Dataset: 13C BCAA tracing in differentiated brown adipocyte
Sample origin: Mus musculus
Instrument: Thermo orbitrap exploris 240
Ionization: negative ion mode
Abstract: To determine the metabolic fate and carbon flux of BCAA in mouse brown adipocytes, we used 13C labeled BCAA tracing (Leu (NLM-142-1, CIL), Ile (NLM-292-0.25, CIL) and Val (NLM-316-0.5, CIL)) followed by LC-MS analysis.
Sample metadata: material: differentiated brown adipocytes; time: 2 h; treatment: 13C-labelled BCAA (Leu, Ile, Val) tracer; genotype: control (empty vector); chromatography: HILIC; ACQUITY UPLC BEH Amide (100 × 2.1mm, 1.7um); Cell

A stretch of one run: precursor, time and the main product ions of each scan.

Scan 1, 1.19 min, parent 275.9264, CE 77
190.949:69 146.959:109 121.944:195 119.947:196 61.988:999 59.014:160

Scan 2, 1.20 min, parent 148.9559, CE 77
121.030:999 118.908:320 95.101:109 79.958:370 63.993:695 61.988:699

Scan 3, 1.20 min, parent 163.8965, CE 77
163.897:158 134.024:47 78.919:999 61.988:687 45.993:39

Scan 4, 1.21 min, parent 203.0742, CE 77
175.168:784 154.057:796 132.037:921 121.973:838 118.872:844 57.075:999

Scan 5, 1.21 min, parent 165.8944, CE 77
165.894:160 80.917:999 79.958:28 61.988:760 45.994:34

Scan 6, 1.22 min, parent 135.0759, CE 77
135.076:999 109.942:12 106.078:48 98.854:6 95.056:6 91.127:7 89.043:21

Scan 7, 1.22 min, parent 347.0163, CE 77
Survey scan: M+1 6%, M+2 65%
228.944:25 193.035:607 192.959:33 188.952:359 144.962:482 135.076:999 74.962:50 61.988:42

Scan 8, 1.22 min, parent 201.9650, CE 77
191.251:990 158.977:999 121.557:803 91.459:879 64.458:857 62.271:799 55.679:749 54.273:814 52.098:801 51.185:777

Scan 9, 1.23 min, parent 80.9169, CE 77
80.917:999

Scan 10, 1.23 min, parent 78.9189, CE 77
78.919:999

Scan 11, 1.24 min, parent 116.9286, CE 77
116.929:999 100.926:6 99.926:285 59.014:7

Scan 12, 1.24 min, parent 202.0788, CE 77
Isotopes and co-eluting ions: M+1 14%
196.925:82 191.911:82 163.821:77 158.978:999 137.941:84 135.076:116 125.912:72 121.030:127 117.929:114 80.917:99 61.988:119 59.014:629
